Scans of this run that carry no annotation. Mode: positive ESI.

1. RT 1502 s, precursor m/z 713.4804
309.2802 2
577.4818 12
578.4861 6
713.4818 100

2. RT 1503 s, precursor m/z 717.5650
714.9857 19
715.4913 10
717.5646 100

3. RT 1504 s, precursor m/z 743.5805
691.4686 1
713.4801 1
743.5803 100

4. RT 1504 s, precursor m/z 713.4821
90.9770 1
158.9638 1
307.2635 2
309.2789 2
310.2822 1
577.4805 6
578.4835 2
713.4823 100

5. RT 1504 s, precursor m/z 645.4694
90.9767 19
577.4809 100
578.4846 42
579.4866 8
642.9269 6

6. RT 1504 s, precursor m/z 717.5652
714.9868 55
715.4880 21
715.9886 7
717.5647 100

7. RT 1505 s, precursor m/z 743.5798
713.4820 4
713.9826 1
743.5798 100

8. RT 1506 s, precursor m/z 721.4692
691.4681 5
719.5707 7
721.4683 100

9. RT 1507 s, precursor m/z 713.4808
81.0700 1
307.2637 3
308.2675 1
309.2792 4
310.2832 1
577.4815 1
713.4817 100

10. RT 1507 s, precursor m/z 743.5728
709.4798 2
709.9819 1
713.4820 9
713.9836 3
743.5801 100

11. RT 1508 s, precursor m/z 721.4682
653.5114 7
654.5162 7
721.4706 100

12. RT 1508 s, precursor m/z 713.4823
307.2643 3
309.2794 3
310.2831 1
710.9843 1
713.4821 100

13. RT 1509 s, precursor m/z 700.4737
85.9978 12
129.9877 28
283.2640 2
591.4987 5
592.4999 5
698.4758 2
700.4737 100

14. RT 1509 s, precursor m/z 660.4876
90.9769 20
591.4968 100
592.4994 37
593.5029 7

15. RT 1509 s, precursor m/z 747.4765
713.4825 100
713.9849 83
714.4864 34
714.9875 10
745.5880 14

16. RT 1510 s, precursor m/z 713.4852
307.2646 3
308.2685 1
309.2797 3
310.2831 1
710.9852 1
713.4823 100

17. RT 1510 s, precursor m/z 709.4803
95.0859 3
255.2329 2
307.2643 16
308.2671 3
309.2802 20
310.2837 5
707.4995 13
709.4797 100

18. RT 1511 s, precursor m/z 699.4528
85.9979 19
129.9882 42
591.4979 10
592.4994 4
664.4389 6
696.9719 5
697.4791 5
699.4517 100

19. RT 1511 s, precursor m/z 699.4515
85.9976 10
129.9879 39
283.2647 4
591.4979 8
592.5001 4
696.9750 9
697.4756 5
699.4521 100

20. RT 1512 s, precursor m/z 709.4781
255.2319 3
307.2639 10
309.2794 11
310.2831 3
707.5009 13
709.4793 100

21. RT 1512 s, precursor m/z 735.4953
309.2790 3
700.4730 6
700.9773 4
735.4954 100

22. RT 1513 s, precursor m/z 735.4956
307.2639 2
309.2791 2
700.9792 1
735.4954 100

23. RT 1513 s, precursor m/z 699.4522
85.9976 4
129.9878 11
664.4354 4
697.4717 4
699.4512 100

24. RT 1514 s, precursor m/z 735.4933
307.2641 2
309.2794 3
310.2823 1
735.4938 100

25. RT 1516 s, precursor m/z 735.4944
307.2636 3
308.2672 1
309.2800 4
310.2827 1
735.4955 100

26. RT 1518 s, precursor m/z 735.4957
81.0703 1
307.2642 2
308.2679 1
309.2801 3
310.2827 1
735.4945 100

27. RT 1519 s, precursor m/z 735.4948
95.0857 1
307.2642 3
308.2670 1
309.2797 3
310.2827 1
733.5131 1
735.4948 100

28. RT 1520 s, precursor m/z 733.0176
81.0701 5
95.0860 7
271.1537 6
307.2636 44
308.2659 11
309.2789 58
310.2826 12
730.5109 6
730.9780 5
731.4905 100

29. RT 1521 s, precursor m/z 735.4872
307.2633 2
309.2787 3
310.2823 1
732.9982 1
733.5162 1
735.4935 100

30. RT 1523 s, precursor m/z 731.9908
307.2634 9
309.2782 15
310.2809 4
729.5103 31
730.0122 28
730.4738 4
731.9925 100

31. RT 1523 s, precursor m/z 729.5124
255.2327 10
309.2801 17
729.5124 100

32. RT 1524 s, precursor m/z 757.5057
757.5062 100

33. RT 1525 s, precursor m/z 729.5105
255.2320 6
309.2775 7
729.5117 100

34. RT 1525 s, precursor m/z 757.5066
307.2620 3
309.2794 4
757.5072 100

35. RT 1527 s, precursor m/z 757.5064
307.2637 2
309.2781 3
310.2815 1
757.5063 100

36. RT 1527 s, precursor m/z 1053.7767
1053.7759 100

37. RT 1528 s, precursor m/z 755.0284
307.2632 100
309.2789 61
753.4987 40

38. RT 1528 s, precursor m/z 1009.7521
1009.7500 100

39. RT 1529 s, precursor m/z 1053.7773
771.5213 3
1053.7767 100

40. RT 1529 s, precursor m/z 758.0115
757.5068 100
757.6150 3
758.0081 88
758.5096 44

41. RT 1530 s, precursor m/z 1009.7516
727.4943 1
1009.7511 100

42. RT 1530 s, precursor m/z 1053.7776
771.5202 5
843.5439 2
1053.7769 100

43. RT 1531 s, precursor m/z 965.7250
965.7248 100

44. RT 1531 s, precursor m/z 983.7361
983.7357 100

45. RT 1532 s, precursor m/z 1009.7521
727.4964 1
799.5173 1
1009.7521 100

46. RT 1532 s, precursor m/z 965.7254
965.7266 100

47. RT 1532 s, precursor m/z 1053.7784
771.5217 5
772.5273 2
1053.7786 100

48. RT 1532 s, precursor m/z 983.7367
982.7023 2
983.7369 100

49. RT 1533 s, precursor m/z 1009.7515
727.4955 1
728.5007 1
799.5178 1
1009.7513 100

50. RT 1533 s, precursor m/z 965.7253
683.4705 1
965.7252 100

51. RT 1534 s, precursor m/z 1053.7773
771.5232 3
1053.7780 100

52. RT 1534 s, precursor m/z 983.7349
981.6967 3
983.7369 100

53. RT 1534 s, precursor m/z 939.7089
939.7098 100

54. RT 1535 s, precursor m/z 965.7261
683.4677 1
755.4874 1
965.7256 100

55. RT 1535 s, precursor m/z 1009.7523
727.4951 2
799.5151 1
1009.7509 100

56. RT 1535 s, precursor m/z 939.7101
939.7091 100

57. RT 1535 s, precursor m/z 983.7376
981.6976 5
983.7356 100

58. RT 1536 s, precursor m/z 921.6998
921.6995 100

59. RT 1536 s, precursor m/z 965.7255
683.4712 1
755.4913 1
965.7260 100

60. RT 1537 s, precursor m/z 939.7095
939.7107 100

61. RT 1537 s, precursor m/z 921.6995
921.6998 100

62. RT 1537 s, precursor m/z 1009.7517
727.4952 1
1009.7523 100

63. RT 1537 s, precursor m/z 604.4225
604.4232 100

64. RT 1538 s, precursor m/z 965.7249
683.4694 1
755.4922 1
965.7259 100

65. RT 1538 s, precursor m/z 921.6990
639.4423 1
921.6992 100

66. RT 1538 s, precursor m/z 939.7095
937.6754 3
939.7096 100

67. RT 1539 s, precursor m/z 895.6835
895.6831 100

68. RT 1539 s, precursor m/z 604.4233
604.4222 100

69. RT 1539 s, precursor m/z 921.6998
921.7000 100

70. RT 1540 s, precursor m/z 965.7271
683.4692 1
684.4731 1
755.4907 1
965.7252 100

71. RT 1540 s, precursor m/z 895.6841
895.6830 100

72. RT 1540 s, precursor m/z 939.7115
937.6730 10
939.7100 100

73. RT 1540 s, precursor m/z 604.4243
604.4238 100

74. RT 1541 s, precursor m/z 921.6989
639.4432 1
711.4638 1
921.6992 100

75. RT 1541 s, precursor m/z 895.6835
895.6837 100

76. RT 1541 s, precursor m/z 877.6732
877.6730 100

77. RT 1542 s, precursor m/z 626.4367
626.4360 100

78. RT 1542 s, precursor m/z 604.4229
604.4232 100

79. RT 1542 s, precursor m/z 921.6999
639.4442 1
921.7008 100

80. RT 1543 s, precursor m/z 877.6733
877.6741 100

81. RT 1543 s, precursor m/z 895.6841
893.6485 1
895.6835 100

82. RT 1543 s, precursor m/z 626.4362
626.4368 100

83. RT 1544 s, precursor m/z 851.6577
851.6586 100

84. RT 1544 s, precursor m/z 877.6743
877.6740 100

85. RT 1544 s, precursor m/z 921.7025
639.4440 1
711.4655 1
921.7003 100

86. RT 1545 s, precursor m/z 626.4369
626.4371 100

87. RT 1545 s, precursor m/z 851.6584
851.6590 100

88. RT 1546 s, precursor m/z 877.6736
877.6739 100

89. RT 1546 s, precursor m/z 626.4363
309.2789 1
626.4362 100

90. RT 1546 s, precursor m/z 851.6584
226.9503 1
265.9627 1
626.4375 1
626.9366 1
648.4500 1
851.6567 100

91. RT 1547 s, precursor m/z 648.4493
309.2788 1
613.4311 3
613.9299 3
614.4340 1
648.4496 100

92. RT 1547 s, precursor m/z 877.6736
877.6739 100
878.0811 1

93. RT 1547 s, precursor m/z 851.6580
226.9516 2
265.9624 2
626.4343 1
626.9373 1
648.4501 1
648.9506 1
851.6572 100

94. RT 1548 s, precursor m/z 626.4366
309.2784 1
626.4357 100

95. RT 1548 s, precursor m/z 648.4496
309.2796 1
613.4291 1
613.9273 1
614.4330 1
648.4494 100

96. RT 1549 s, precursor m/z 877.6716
877.6726 100
878.0756 1

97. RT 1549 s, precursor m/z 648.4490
309.2792 1
613.4292 1
648.4491 100

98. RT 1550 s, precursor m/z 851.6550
90.9770 1
226.9517 3
265.9617 2
362.9285 1
626.4385 1
648.4493 6
648.9515 4
649.4494 1
649.9525 1
851.6577 100

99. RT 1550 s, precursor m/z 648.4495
309.2792 2
648.4491 100

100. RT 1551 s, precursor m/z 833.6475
265.9623 1
648.4495 5
648.9532 1
833.6477 100

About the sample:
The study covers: Alphaproteobacteria, Gammaproteobacteria, Epsilonproteobacteria, Rubrobacteridae
Instrument: maXis
Run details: extract: acetone extract of biomass; material: bacterial cells; method: C18 reversed phase, positive ESI, maXis QToF
Project: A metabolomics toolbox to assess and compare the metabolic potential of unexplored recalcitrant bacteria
